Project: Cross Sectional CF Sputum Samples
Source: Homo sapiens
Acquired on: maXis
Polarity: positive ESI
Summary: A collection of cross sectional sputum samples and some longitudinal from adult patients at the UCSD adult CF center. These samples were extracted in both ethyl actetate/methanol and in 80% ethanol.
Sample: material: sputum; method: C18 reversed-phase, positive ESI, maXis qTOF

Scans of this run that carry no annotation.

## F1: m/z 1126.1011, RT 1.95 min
205.0969 [999];
188.0699 [879];
921.9953 [215];
189.0679 [195];
455.2268 [155];
800.9123 [148];
147.1202 [144];
170.0567 [140];
206.0989 [133];
526.3171 [133];
922.9816 [129];
144.0810 [126];
706.0331 [117];
243.0608 [115];
354.1666 [113];
227.0785 [106];
1055.7150 [106];
500.1088 [104]

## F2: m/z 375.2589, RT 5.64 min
121.0958 [999];
147.1131 [941];
95.0843 [893];
137.1326 [753];
191.1146 [737];
84.0819 [729];
332.1393 [663];
131.0898 [614];
241.1526 [606];
81.0721 [590];
207.1522 [590];
113.0818 [565];
226.1585 [565];
93.0672 [557];
315.0418 [557];
333.1380 [557];
183.1233 [549];
268.1765 [540]

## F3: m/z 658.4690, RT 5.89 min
244.2614 [999];
245.2663 [401];
437.1915 [263];
438.2025 [133];
310.1841 [124];
569.2872 [124];
166.9705 [121];
86.1001 [116];
198.1618 [112];
246.2761 [112];
244.1282 [110];
129.1034 [109];
126.0007 [107];
201.1194 [107];
520.2737 [107];
185.1571 [105];
212.2618 [105];
461.2314 [104]

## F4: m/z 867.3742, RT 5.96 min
453.1669 [999];
437.1905 [450];
455.1671 [285];
454.1700 [250];
438.1996 [171];
110.0750 [137];
120.0798 [135];
348.2005 [134];
443.0388 [134];
80.9464 [125];
104.0566 [125];
129.1045 [124];
360.9250 [122];
201.1221 [119];
228.9920 [119];
391.2438 [119];
361.9341 [112];
136.0728 [110]

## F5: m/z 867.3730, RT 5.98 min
453.1678 [999];
437.1922 [284];
454.1677 [140];
455.1670 [115];
438.1969 [103];
456.1790 [100];
230.1457 [96];
185.1759 [95];
256.1692 [93];
312.2881 [87];
799.9785 [87];
137.0765 [84];
246.0826 [82];
338.9279 [82];
185.8013 [80];
577.2020 [78];
231.1087 [77];
240.1192 [77]

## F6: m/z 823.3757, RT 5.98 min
437.1901 [999];
438.2037 [194];
739.3624 [162];
157.0601 [112];
180.0958 [112];
426.3693 [106];
152.1071 [104];
295.1576 [103];
560.1128 [101];
318.1718 [100];
102.0787 [98];
358.1470 [98];
283.1480 [95];
402.8976 [95];
406.5009 [90];
182.0753 [88];
187.0853 [88];
437.2625 [88]

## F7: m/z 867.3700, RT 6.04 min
453.1666 [999];
454.1681 [414];
455.1664 [172];
437.1943 [102];
438.1845 [51];
197.1300 [47];
365.1059 [44];
405.9752 [41];
256.1701 [40]

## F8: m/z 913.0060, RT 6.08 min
437.1903 [999];
261.1423 [411];
243.1347 [280];
438.1861 [262];
498.1456 [262];
497.1452 [248];
847.9509 [236];
497.2702 [227];
782.9301 [221];
496.2690 [203];
688.3847 [200];
631.3842 [191];
702.8871 [191];
337.1000 [188];
725.8926 [185];
374.2234 [182];
500.2718 [182];
262.1500 [179]

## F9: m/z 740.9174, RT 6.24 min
437.1903 [999];
358.1706 [429];
341.1440 [392];
438.1996 [380];
184.0751 [330];
212.1020 [190];
125.0740 [160];
147.0750 [160];
439.2027 [150];
114.0901 [144];
342.1525 [142];
229.1244 [140];
215.1794 [139];
437.2664 [136];
159.0946 [135];
165.1004 [135];
313.1493 [133];
244.1043 [131]

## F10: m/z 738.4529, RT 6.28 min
437.1916 [999];
438.1941 [426];
244.1076 [160];
325.2563 [136];
159.0920 [114];
184.0665 [102];
147.0747 [96];
358.1661 [87];
439.1971 [82];
216.1072 [81];
258.2445 [67];
110.0955 [66];
268.1320 [66];
243.1340 [64];
110.0725 [63];
343.8937 [62];
338.8618 [61];
126.9573 [60]

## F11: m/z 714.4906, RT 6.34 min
282.2771 [999];
283.2823 [270];
301.2875 [102];
184.0688 [83];
300.2863 [83];
283.3184 [61];
252.2638 [50];
497.1951 [46];
438.1872 [46];
437.1913 [45];
135.1214 [41];
96.0857 [40];
264.2605 [40]

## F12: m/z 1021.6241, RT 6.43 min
520.3387 [999];
184.0721 [567];
544.3366 [419];
542.3207 [405];
521.3430 [312];
545.3406 [227];
543.3167 [166];
522.3437 [100];
483.2386 [72];
520.4338 [54];
566.3127 [51];
185.0742 [48];
567.3221 [42];
503.3326 [42]

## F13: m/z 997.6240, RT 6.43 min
520.3384 [999];
184.0721 [669];
521.3452 [361];
582.3015 [73];
522.3401 [68];
542.3167 [67];
566.3173 [55];
185.0770 [54];
482.3290 [48];
478.2907 [47];
543.3220 [47];
567.3297 [44];
460.2844 [42]

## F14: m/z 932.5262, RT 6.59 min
518.3196 [999];
519.3220 [310];
459.2451 [223];
460.2502 [72];
520.3221 [58]

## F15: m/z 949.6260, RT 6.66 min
496.3411 [999];
184.0723 [711];
497.3400 [243];
518.3210 [168];
185.0739 [80];
498.3494 [45];
568.3341 [41]

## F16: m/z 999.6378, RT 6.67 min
546.3547 [999];
184.0729 [989];
496.3367 [949];
339.2867 [871];
546.2778 [754];
476.2729 [743];
480.3043 [582];
547.3508 [483];
518.3221 [473];
340.2928 [434];
477.2781 [348];
207.9964 [303];
454.2968 [244];
547.2805 [235];
519.3089 [217];
592.3301 [197];
548.3623 [182];
433.2265 [166]

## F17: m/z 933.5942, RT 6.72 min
339.2869 [999];
454.2911 [702];
518.3185 [424];
313.2731 [317];
480.3087 [300];
216.0640 [292];
436.2794 [244];
496.3295 [241];
314.2795 [239];
481.2986 [224];
340.2892 [206];
455.2922 [171];
497.3328 [147];
459.2535 [142];
337.3157 [124];
339.3573 [117];
433.1858 [114];
194.9869 [112]

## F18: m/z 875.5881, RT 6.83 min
438.2970 [999];
439.2998 [201];
284.2905 [126];
266.2824 [113];
440.3076 [87];
420.2887 [82];
422.3043 [43]

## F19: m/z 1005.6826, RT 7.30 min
524.3703 [999];
184.0717 [563];
482.3254 [417];
525.3745 [363];
526.2890 [255];
546.3530 [115];
464.3150 [97];
526.3779 [91];
185.0759 [86];
506.3633 [66];
524.4565 [66];
504.3116 [62];
106.0493 [60];
525.4292 [60];
341.3046 [51];
527.2906 [49];
421.2742 [49];
528.2957 [44]

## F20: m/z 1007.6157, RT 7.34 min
524.3698 [999];
482.3233 [660];
526.2868 [626];
184.0727 [416];
525.3773 [333];
504.3059 [212];
483.3198 [201];
527.2838 [189];
341.3051 [182];
546.3455 [163];
465.2431 [136];
464.3036 [111];
515.2521 [111];
504.8453 [107];
526.3697 [104];
524.4428 [102];
528.2979 [96];
530.3145 [96]

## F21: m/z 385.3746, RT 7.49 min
324.3252 [999];
366.3782 [305];
325.3200 [285];
137.0902 [222];
259.0563 [171];
295.1880 [159];
214.2207 [157];
109.1027 [153];
95.0827 [141];
131.0893 [139];
232.7825 [137];
203.1397 [121];
383.2549 [121];
357.8003 [117];
327.2524 [112];
383.3211 [112];
359.2646 [108];
202.0956 [101]

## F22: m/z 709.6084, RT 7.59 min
366.2976 [999];
184.0736 [283];
367.2986 [223];
510.2971 [171];
400.2927 [163];
111.1118 [149];
532.3786 [143];
219.1668 [129];
370.2646 [129];
449.2200 [129];
146.9805 [119];
473.2650 [119];
397.1964 [117];
191.0819 [115];
368.3047 [115];
107.9701 [113];
297.1595 [113];
399.3069 [111]

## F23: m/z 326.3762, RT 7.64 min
326.3784 [999];
186.2206 [390];
184.2048 [251];
307.1869 [161];
118.0694 [139];
184.0710 [129];
119.0890 [127];
248.2420 [127];
231.9252 [125];
266.2798 [117];
201.1276 [107];
244.2708 [105];
123.0766 [102];
257.1372 [102];
282.3121 [102];
282.2787 [100];
123.1119 [96];
209.8586 [94]

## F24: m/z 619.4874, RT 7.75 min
321.2396 [999];
322.2432 [349];
184.0694 [172];
104.1066 [114];
500.3216 [84];
208.0425 [77];
322.8444 [65];
148.8612 [63];
501.3716 [62];
264.2659 [60];
105.1076 [59];
147.0163 [59];
468.2805 [59];
499.3192 [59];
296.8917 [56];
353.2203 [56];
205.1139 [55];
176.0766 [54]

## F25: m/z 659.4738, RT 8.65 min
518.4496 [999];
349.2870 [815];
584.2466 [789];
616.4293 [772];
184.0759 [764];
519.4520 [747];
169.1975 [697];
133.0844 [621];
184.0014 [613];
338.2080 [604];
299.1954 [588];
536.4454 [563];
337.0136 [546];
657.7344 [546];
323.1883 [529];
274.0933 [521];
292.1028 [521];
526.1779 [512]

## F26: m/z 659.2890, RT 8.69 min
351.2269 [999];
659.2868 [483];
184.0723 [164];
348.2875 [161];
353.2321 [137];
518.4548 [134];
352.2303 [132];
539.4749 [105];
179.0998 [102];
526.2043 [95];
136.9954 [92];
584.2716 [92];
575.7523 [91];
117.0954 [86];
486.2655 [83];
513.3737 [82];
131.1081 [78];
421.2384 [78]

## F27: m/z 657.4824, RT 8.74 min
351.2254 [999];
352.2303 [190];
339.2821 [167];
528.3495 [109];
340.2962 [93];
144.0693 [85];
268.0709 [84];
95.0869 [82];
366.0042 [81];
351.3035 [80];
179.0997 [78];
252.2650 [78];
119.0524 [77];
423.2257 [77];
353.2288 [75];
247.2069 [72];
184.0688 [70];
125.0742 [69]

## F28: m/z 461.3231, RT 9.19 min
461.3220 [999];
95.0868 [108];
360.1326 [108];
427.3677 [105];
165.0980 [101];
120.0434 [98];
163.1066 [94];
375.3116 [91];
179.0782 [89];
189.1357 [89];
283.2351 [85];
328.1421 [85];
403.1932 [82];
301.1375 [80];
127.0808 [78];
173.1165 [78];
417.3624 [76];
458.2817 [76]

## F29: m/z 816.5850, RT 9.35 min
184.0724 [999];
759.5259 [206];
757.5209 [180];
760.5501 [131];
146.9813 [85];
86.0985 [80];
814.6243 [75];
816.5842 [74];
758.5151 [73];
697.4639 [67];
813.6140 [67];
634.5364 [64];
283.9999 [59];
633.5238 [56];
761.5897 [56];
614.5555 [54];
551.5009 [52];
757.8268 [52]

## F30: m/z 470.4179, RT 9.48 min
244.2624 [999];
245.2668 [366];
396.3481 [284];
271.1976 [234];
226.2535 [214];
470.4247 [188];
125.0972 [136];
254.1211 [134];
83.0870 [132];
109.0717 [126];
197.1136 [114];
227.2506 [112];
247.0158 [110];
244.1622 [106];
140.0647 [104];
175.1047 [104];
196.1285 [104];
153.0894 [102]

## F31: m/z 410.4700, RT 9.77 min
410.4682 [999];
333.2830 [184];
151.1425 [103];
186.2186 [103];
359.4268 [102];
85.0994 [100];
200.0998 [92];
243.2836 [89];
396.2368 [82];
111.1157 [81];
128.1090 [81];
364.2671 [81];
301.1265 [78];
125.0627 [76];
174.0748 [76];
189.0096 [73];
242.2799 [70];
146.0633 [65]

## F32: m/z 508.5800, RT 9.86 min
508.5768 [999];
492.5459 [180];
334.3061 [178];
100.9829 [155];
140.0809 [153];
286.3022 [153];
225.1631 [149];
245.0848 [146];
196.8592 [137];
381.3289 [133];
132.1018 [130];
102.0687 [126];
449.9561 [126];
186.8911 [124];
184.8780 [122];
264.1427 [122];
301.9305 [122];
83.0868 [119]

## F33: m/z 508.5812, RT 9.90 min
508.5779 [999];
255.2450 [140];
506.4581 [132];
247.1690 [130];
464.0488 [130];
489.1662 [126];
184.8908 [124];
506.4160 [124];
427.2071 [120];
495.3410 [120];
109.0281 [116];
278.1591 [114];
283.1780 [114];
287.0483 [114];
337.1115 [114];
475.3625 [114];
97.0978 [112];
354.1927 [112]

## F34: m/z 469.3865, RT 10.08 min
469.3869 [999];
184.8829 [171];
212.1059 [100];
229.2431 [100];
436.3788 [96];
243.2444 [94];
254.2708 [94];
111.0785 [93];
403.2341 [90];
156.0781 [88];
326.2874 [88];
363.1730 [87];
466.5032 [85];
147.1158 [81];
236.0862 [81];
454.5158 [81];
338.1353 [79];
210.1619 [75]

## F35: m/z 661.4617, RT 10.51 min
661.4625 [999];
489.3543 [454];
405.2232 [209];
195.0994 [158];
83.0887 [156];
216.9275 [145];
309.2913 [139];
214.1248 [135];
659.4812 [133];
122.9332 [128];
467.3724 [128];
524.5012 [124];
466.9304 [122];
132.9853 [120];
309.2633 [120];
109.0995 [117];
338.0899 [117];
472.0519 [117]

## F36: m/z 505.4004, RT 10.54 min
262.2488 [999];
240.9052 [371];
270.3227 [347];
239.9805 [338];
168.9954 [314];
192.1190 [304];
147.0099 [285];
223.1516 [285];
246.8877 [281];
472.3591 [276];
296.1319 [262];
286.1597 [247];
311.1192 [247];
210.8881 [233];
502.5209 [228];
485.4053 [219];
223.9511 [214];
209.8673 [205]

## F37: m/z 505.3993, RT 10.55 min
262.2519 [999];
375.2424 [831];
134.0193 [819];
256.2650 [819];
95.0830 [806];
340.9442 [782];
209.0822 [770];
270.3115 [746];
116.0521 [722];
172.1189 [686];
151.0036 [674];
331.2719 [674];
139.1020 [662];
276.7059 [662];
164.1159 [650];
133.0866 [626];
160.0315 [614];
255.1555 [614]

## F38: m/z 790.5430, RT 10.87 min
722.5542 [999];
723.5587 [491];
184.0748 [206];
725.5561 [199];
724.5566 [158];
788.6146 [130];
666.4823 [125];
472.3902 [113];
724.6980 [113];
543.4757 [109];
177.1204 [107];
303.0069 [107];
674.7737 [107];
320.1788 [104];
90.9743 [102];
214.9582 [102];
225.1610 [97];
334.0347 [97]

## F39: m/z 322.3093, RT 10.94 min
322.3120 [999];
320.1647 [159];
280.1192 [147];
110.0561 [128];
191.1150 [124];
265.1075 [122];
123.1012 [118];
214.1094 [112];
279.1386 [108];
184.0849 [105];
145.0995 [103];
300.9033 [103];
152.1074 [101];
319.1660 [93];
183.0910 [89];
209.1053 [89];
121.0781 [87];
199.0949 [87]

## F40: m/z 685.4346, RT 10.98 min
685.4332 [999];
564.4877 [180];
226.9482 [150];
162.9999 [143];
253.0987 [143];
348.2544 [143];
191.1752 [141];
286.8263 [141];
317.0029 [141];
682.5056 [141];
148.0162 [139];
609.3852 [139];
617.5438 [139];
177.1203 [134];
324.8017 [134];
538.8924 [134];
309.3164 [132];
295.8518 [130]

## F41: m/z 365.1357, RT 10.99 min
90.9799 [999];
124.0978 [914];
135.0800 [901];
183.0962 [670];
262.1635 [621];
361.8361 [609];
204.9121 [597];
281.9853 [597];
312.3867 [560];
174.0463 [548];
225.1161 [548];
319.1799 [500];
295.1273 [487];
209.0907 [475];
267.1178 [451];
350.1899 [402];
265.1299 [378];
288.9073 [378]

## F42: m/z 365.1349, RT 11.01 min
195.9714 [999];
297.1770 [935];
165.0906 [902];
282.1126 [886];
120.0567 [854];
245.0209 [774];
240.1197 [741];
127.1191 [725];
319.7773 [725];
239.1135 [709];
140.0792 [677];
348.1882 [677];
349.1273 [660];
269.0582 [612];
296.0916 [596];
268.2078 [548];
295.1551 [500];
361.4397 [500]

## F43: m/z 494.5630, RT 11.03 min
494.5651 [999];
177.0699 [156];
199.1731 [154];
186.9656 [149];
230.1305 [147];
162.9947 [141];
342.7779 [141];
158.9637 [139];
89.0598 [130];
205.0542 [130];
220.9447 [126];
437.2249 [122];
184.8858 [117];
477.1064 [117];
221.9594 [115];
247.9759 [111];
438.5103 [107];
438.1898 [105]

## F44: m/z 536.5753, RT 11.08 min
536.5795 [999];
299.3069 [354];
282.2820 [199];
89.0580 [186];
534.5103 [186];
176.0609 [166];
282.3419 [162];
234.0222 [160];
367.1227 [153];
285.2932 [146];
401.0086 [138];
95.0810 [135];
103.0936 [131];
184.8920 [131];
328.9311 [131];
254.0927 [129];
372.1409 [125];
255.0093 [120]

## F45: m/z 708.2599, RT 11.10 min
667.2308 [999];
184.0719 [724];
669.2329 [641];
668.2414 [523];
708.2585 [370];
670.2397 [283];
685.2493 [283];
687.2547 [232];
185.0762 [208];
664.4547 [155];
475.2990 [150];
186.0804 [145];
671.2088 [145];
686.2617 [145];
272.1936 [142];
476.3379 [136];
706.5978 [136];
137.1276 [132]

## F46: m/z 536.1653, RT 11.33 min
299.0627 [999];
262.2525 [870];
359.0299 [398];
300.0621 [351];
301.0562 [261];
519.4972 [257];
415.0376 [241];
149.0440 [230];
281.0540 [222];
223.0647 [205];
281.2957 [200];
225.0426 [187];
344.9750 [176];
263.2567 [175];
167.0538 [170];
504.1087 [170];
262.2887 [157];
416.0420 [157]

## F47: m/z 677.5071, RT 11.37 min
677.5048 [999];
216.9241 [390];
558.4991 [390];
196.8660 [223];
111.1142 [202];
590.4744 [188];
155.1383 [177];
270.9780 [168];
591.4724 [165];
172.9915 [163];
607.3641 [163];
435.2942 [156];
160.0369 [145];
608.4354 [145];
572.4684 [142];
640.1071 [142];
663.4582 [142];
268.2993 [140]

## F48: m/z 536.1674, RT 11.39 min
262.2507 [999];
263.2535 [190];
280.2590 [188];
250.2532 [154];
299.3027 [125];
300.0627 [120];
299.0645 [119];
283.2801 [116];
282.2756 [108];
284.2864 [104];
264.2586 [82];
167.0540 [77];
416.0446 [75];
147.0167 [63];
82.0629 [62];
207.0178 [61];
184.9923 [60];
290.1626 [57]

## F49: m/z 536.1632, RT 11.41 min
262.2523 [999];
263.2552 [358];
250.2502 [186];
283.2772 [159];
264.2615 [156];
281.2610 [152];
280.2675 [141];
299.0638 [129];
533.2903 [117];
121.1027 [114];
409.0659 [111];
178.0394 [102];
251.2454 [99];
255.9399 [99];
90.9804 [96];
173.0797 [92];
248.2452 [92];
284.3366 [92]

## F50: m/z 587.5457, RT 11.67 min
587.5479 [999];
216.9208 [141];
176.0611 [107];
190.0199 [100];
158.9971 [98];
99.1201 [83];
459.3125 [82];
220.1037 [81];
235.0118 [81];
278.0269 [81];
256.2427 [79];
147.0142 [73];
218.9197 [72];
391.0241 [71];
585.1437 [70];
194.0003 [69];
200.9758 [68];
383.9102 [68]

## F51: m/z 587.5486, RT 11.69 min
587.5472 [999];
184.8879 [126];
269.2538 [89];
283.2656 [87];
259.9732 [86];
577.5613 [85];
264.2634 [84];
176.0639 [79];
190.9199 [78];
313.0480 [78];
105.0019 [75];
218.0618 [75];
158.9608 [74];
414.7191 [71];
460.3358 [71];
133.0821 [69];
216.9198 [69];
244.7408 [69]

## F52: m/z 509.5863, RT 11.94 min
282.3191 [999];
254.2682 [817];
324.3331 [730];
269.0550 [625];
509.5842 [591];
142.1052 [556];
148.9345 [556];
216.9244 [556];
270.3184 [556];
212.9956 [530];
237.0645 [521];
146.0855 [504];
90.9744 [495];
123.0770 [495];
323.1787 [487];
321.1439 [478];
168.0746 [469];
176.0633 [469]

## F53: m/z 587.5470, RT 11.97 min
587.5477 [999];
216.9259 [51];
124.0890 [38];
389.9517 [38];
160.0353 [37];
270.8969 [36];
96.9237 [35];
149.1333 [35];
233.0333 [35];
162.9975 [34];
176.0626 [34];
255.1619 [34];
89.0599 [33];
215.9941 [33];
556.3934 [33];
582.7130 [33];
226.9559 [33];
465.2064 [33]

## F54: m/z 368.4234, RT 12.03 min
368.4242 [999];
90.9774 [165];
324.3291 [126];
109.1113 [104];
147.1162 [104];
176.0603 [103];
201.1112 [96];
202.0934 [94];
105.0717 [93];
280.2656 [88];
135.0085 [84];
148.1155 [84];
187.1726 [84];
262.2571 [82];
121.0781 [81];
134.0194 [81];
183.0829 [80];
286.1838 [80]

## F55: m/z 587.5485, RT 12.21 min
587.5482 [999];
216.9240 [177];
226.9495 [89];
364.0743 [65];
80.9493 [64];
158.9632 [63];
264.8483 [61];
177.1124 [61];
120.8922 [60];
517.4616 [60];
135.0199 [59];
174.0279 [59];
210.8911 [58];
218.9107 [57];
255.0125 [57];
484.3202 [57];
247.0941 [56];
539.5386 [55]

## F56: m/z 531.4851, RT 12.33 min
531.4842 [999];
158.9631 [216];
353.0114 [158];
259.0568 [149];
134.0188 [147];
184.8947 [147];
162.0495 [145];
226.9476 [140];
163.0074 [136];
176.0662 [136];
104.0060 [127];
200.9562 [125];
135.0015 [119];
176.1110 [119];
529.3634 [119];
290.9380 [117];
422.1478 [117];
168.9438 [114]

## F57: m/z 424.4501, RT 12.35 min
424.4485 [999];
200.1980 [337];
162.0484 [166];
87.0454 [132];
228.2283 [129];
162.0725 [110];
83.0889 [107];
188.0330 [100];
188.0030 [99];
205.0432 [97];
256.2567 [97];
124.0492 [94];
80.9450 [93];
201.2127 [91];
104.0116 [90];
101.0632 [88];
295.1959 [88];
336.2293 [87]

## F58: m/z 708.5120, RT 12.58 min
663.4510 [999];
551.3313 [868];
607.3905 [702];
495.2669 [426];
608.3936 [382];
665.4622 [382];
552.3307 [337];
664.4547 [300];
609.3890 [222];
496.2732 [211];
639.4923 [184];
439.2514 [180];
439.2054 [153];
640.5151 [136];
216.9278 [135];
358.3593 [129];
324.8889 [124];
372.9789 [124]

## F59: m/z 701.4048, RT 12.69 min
184.0722 [999];
685.4307 [889];
686.4292 [335];
701.4084 [333];
226.9477 [318];
326.9146 [187];
82.9474 [157];
150.0106 [150];
164.0036 [143];
449.2399 [137];
687.4505 [137];
234.0187 [135];
425.0070 [132];
124.9982 [130];
284.9970 [130];
656.4777 [130];
233.0253 [121];
245.0759 [121]

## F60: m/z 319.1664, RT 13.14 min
319.1661 [999];
213.1129 [245];
236.1065 [188];
175.1076 [135];
150.1109 [122];
119.0697 [120];
195.0956 [107];
148.0913 [103];
187.1100 [103];
108.0756 [101];
107.0579 [99];
313.1464 [99];
179.0624 [96];
171.0825 [90];
278.1356 [90];
212.1317 [88];
238.0938 [83];
261.1171 [83]

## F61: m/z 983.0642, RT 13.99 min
922.0163 [999];
923.0041 [327];
262.8688 [141];
796.6367 [131];
687.7186 [122];
912.5306 [120];
619.5905 [118];
808.7402 [118];
840.1096 [118];
628.7786 [115];
337.2831 [113];
207.0633 [109];
232.0799 [104];
580.5885 [104];
735.6263 [104];
689.8890 [98];
622.6077 [96];
923.1425 [94]
